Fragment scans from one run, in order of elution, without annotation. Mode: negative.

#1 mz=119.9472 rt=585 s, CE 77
<peaks>
45.9934:5
46.4296:5
47.5195:6
48.7388:5
61.9885:100
92.7495:5
99.6063:6
</peaks>

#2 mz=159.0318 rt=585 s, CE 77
<peaks>
52.8972:7
59.0140:25
61.9886:12
77.0286:100
99.9264:12
114.9491:13
116.9290:26
</peaks>

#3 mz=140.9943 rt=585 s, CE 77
<peaks>
59.0139:100
</peaks>

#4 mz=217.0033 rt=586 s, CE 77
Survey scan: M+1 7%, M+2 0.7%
<peaks>
59.0139:100
174.9928:32
201.9459:3
217.0035:6
</peaks>

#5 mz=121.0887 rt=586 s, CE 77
<peaks>
67.5151:10
76.7837:9
121.0888:100
</peaks>

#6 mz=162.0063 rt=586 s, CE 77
<peaks>
45.5770:11
61.9884:100
101.5098:10
156.6227:11
</peaks>

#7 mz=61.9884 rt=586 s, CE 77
<peaks>
45.9935:6
61.9885:100
</peaks>

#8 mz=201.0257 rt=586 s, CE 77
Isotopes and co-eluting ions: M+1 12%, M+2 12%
<peaks>
52.5854:2
59.0139:100
157.0358:7
201.0265:6
</peaks>

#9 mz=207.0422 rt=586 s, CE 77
<peaks>
47.8097:6
61.8083:6
61.9885:100
89.4336:6
100.4976:6
122.0652:13
</peaks>

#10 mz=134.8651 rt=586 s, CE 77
<peaks>
75.0087:4
83.9573:4
110.1145:5
134.8657:100
</peaks>

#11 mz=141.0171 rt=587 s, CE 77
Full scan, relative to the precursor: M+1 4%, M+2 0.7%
<peaks>
59.0140:100
</peaks>

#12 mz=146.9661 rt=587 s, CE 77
<peaks>
45.9935:4
61.9885:100
</peaks>

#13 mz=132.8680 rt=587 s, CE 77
<peaks>
47.8723:4
67.6812:4
67.6983:4
69.4312:3
108.1030:4
132.8681:100
</peaks>

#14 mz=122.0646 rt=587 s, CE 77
<peaks>
61.9884:42
76.0316:100
122.0650:19
</peaks>

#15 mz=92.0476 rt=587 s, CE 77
<peaks>
45.0686:9
62.0552:10
65.0147:18
92.0476:100
</peaks>

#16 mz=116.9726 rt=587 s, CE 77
<peaks>
59.0141:59
61.8954:48
71.0501:49
99.9264:100
</peaks>

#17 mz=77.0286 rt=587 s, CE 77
<peaks>
77.0286:100
</peaks>

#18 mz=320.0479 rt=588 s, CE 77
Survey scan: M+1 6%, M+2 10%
<peaks>
61.9885:100
121.4599:38
293.7991:38
</peaks>

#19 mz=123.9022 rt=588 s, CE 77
<peaks>
87.9661:7
90.9986:8
101.0609:9
123.9023:100
</peaks>

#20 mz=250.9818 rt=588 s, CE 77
<peaks>
50.0662:81
51.8539:91
53.8627:84
57.6384:92
64.3365:95
107.6299:100
131.5006:85
132.5442:99
176.0019:87
196.1550:94
</peaks>

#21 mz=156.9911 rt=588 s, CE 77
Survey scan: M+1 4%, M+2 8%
<peaks>
59.0139:100
80.9612:6
138.1767:6
</peaks>

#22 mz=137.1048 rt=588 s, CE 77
<peaks>
68.9672:10
111.0104:7
137.1048:100
</peaks>

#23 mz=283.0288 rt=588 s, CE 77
<peaks>
59.0140:100
77.9098:38
130.8446:37
201.0247:86
</peaks>

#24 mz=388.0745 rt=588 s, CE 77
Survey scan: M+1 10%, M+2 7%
<peaks>
61.7991:50
61.9887:100
63.9603:41
84.6104:49
90.7235:44
156.6838:41
318.0938:42
</peaks>

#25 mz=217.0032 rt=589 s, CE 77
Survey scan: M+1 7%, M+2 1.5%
<peaks>
50.7748:4
51.3317:4
59.0139:100
79.2106:4
136.2725:3
136.4632:3
137.6561:4
174.9927:30
203.2999:4
217.0042:9
</peaks>

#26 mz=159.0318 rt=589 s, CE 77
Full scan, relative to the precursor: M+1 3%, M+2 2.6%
<peaks>
46.9331:4
50.0453:4
59.0138:25
61.9885:11
77.0286:100
99.9260:11
114.9500:6
116.9291:24
</peaks>

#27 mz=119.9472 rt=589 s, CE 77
<peaks>
40.0995:4
61.9885:100
75.5268:4
81.8115:5
83.1786:4
89.2665:4
</peaks>

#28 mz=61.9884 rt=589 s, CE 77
<peaks>
45.9935:7
61.9885:100
</peaks>

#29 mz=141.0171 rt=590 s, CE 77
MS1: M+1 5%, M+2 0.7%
<peaks>
59.0140:100
</peaks>

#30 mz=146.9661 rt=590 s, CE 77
<peaks>
45.9935:4
61.9885:100
</peaks>

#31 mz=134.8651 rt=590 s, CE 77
<peaks>
47.8453:4
59.3912:4
67.5489:4
68.7113:4
79.7168:4
88.6881:4
110.7059:4
134.8657:100
</peaks>

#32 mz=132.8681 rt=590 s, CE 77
<peaks>
66.7159:3
89.4053:3
101.8593:3
132.8682:100
</peaks>

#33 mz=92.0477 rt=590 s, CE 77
<peaks>
65.0147:20
83.8827:10
92.0476:100
</peaks>

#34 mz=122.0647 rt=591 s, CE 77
<peaks>
40.9087:8
55.0605:8
61.9885:58
69.0772:7
76.0316:100
94.0296:10
122.0650:25
</peaks>

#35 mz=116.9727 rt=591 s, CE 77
<peaks>
59.0139:32
91.4949:25
99.9262:100
</peaks>

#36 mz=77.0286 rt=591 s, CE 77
<peaks>
53.5339:2
60.9026:2
72.6674:2
73.0494:2
77.0286:100
</peaks>

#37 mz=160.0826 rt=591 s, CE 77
<peaks>
98.0629:64
143.0568:71
160.0830:100
</peaks>

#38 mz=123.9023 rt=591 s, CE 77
<peaks>
40.8653:9
43.6051:9
98.8918:9
123.9023:100
</peaks>

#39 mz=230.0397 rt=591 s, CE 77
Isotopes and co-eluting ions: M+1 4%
<peaks>
61.9884:100
79.4527:8
119.7460:11
134.7644:8
145.0627:13
</peaks>

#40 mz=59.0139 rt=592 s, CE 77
<peaks>
49.4878:18
59.0140:100
</peaks>

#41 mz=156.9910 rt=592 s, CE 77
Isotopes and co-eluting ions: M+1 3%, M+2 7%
<peaks>
53.0809:6
59.0140:100
88.9293:7
112.0205:6
</peaks>

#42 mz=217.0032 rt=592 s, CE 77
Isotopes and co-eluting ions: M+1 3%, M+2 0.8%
<peaks>
59.0139:100
174.9929:32
182.0235:3
202.8074:3
217.0039:12
</peaks>

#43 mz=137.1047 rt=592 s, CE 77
<peaks>
50.4197:8
124.9823:8
137.1049:100
</peaks>

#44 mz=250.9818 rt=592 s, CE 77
<peaks>
68.1137:81
95.6286:98
163.5175:100
</peaks>

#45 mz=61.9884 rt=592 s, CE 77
<peaks>
45.9935:6
61.9884:100
</peaks>

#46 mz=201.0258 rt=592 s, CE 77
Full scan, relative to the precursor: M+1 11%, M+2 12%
<peaks>
59.0139:100
111.8574:2
157.0363:7
201.0256:5
</peaks>

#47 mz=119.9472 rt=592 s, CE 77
<peaks>
61.9885:100
77.9706:6
119.9467:6
</peaks>

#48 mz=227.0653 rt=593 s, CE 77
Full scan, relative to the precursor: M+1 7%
<peaks>
50.7374:19
59.5601:16
97.7112:18
119.7383:17
127.0519:32
145.0625:100
</peaks>

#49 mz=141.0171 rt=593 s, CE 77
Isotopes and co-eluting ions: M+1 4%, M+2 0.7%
<peaks>
59.0140:100
</peaks>

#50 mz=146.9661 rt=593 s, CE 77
<peaks>
45.9936:5
61.9885:100
</peaks>

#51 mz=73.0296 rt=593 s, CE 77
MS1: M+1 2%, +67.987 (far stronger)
<peaks>
59.2744:6
73.0296:100
</peaks>

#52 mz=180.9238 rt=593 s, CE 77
<peaks>
83.0252:100
92.2595:18
100.2669:20
180.9248:24
</peaks>

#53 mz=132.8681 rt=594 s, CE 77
<peaks>
87.6382:4
99.7515:4
132.8682:100
</peaks>

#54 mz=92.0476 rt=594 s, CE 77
<peaks>
41.0942:11
42.2657:9
65.0147:22
92.0477:100
</peaks>

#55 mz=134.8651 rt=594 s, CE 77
<peaks>
45.7844:4
54.7990:3
70.5345:3
134.8657:100
</peaks>

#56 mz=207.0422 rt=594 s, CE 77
<peaks>
61.9885:100
72.8895:18
133.6095:17
</peaks>

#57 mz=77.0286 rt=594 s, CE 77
<peaks>
41.3022:5
50.0427:4
61.7891:4
77.0287:100
</peaks>

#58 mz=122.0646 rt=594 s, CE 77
<peaks>
61.9885:71
67.9995:14
76.0317:100
122.0646:26
</peaks>

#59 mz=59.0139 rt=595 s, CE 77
<peaks>
59.0141:100
</peaks>

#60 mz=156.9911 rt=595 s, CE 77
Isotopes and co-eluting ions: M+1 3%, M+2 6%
<peaks>
58.9339:5
59.0139:100
86.0320:5
86.0806:4
</peaks>

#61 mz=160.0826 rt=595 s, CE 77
<peaks>
49.9282:9
73.0328:10
85.0595:10
98.0627:44
115.0895:27
143.0559:46
160.0825:100
</peaks>

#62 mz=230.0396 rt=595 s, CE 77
<peaks>
53.6410:13
61.9885:100
64.7159:13
82.3726:14
207.8987:13
</peaks>

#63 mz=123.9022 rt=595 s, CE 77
<peaks>
46.3622:8
47.5005:9
49.4377:8
53.5116:9
58.5324:9
82.7344:8
83.3040:9
106.0369:8
110.4156:9
116.8948:10
123.9024:100
</peaks>

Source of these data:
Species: Escherichia coli
MS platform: Thermo Orbitrap Exploris 240
Time: 4 h
Strain: clinical isolate
Dose: 4x MIC
Material: bacterial cell pellet
Project: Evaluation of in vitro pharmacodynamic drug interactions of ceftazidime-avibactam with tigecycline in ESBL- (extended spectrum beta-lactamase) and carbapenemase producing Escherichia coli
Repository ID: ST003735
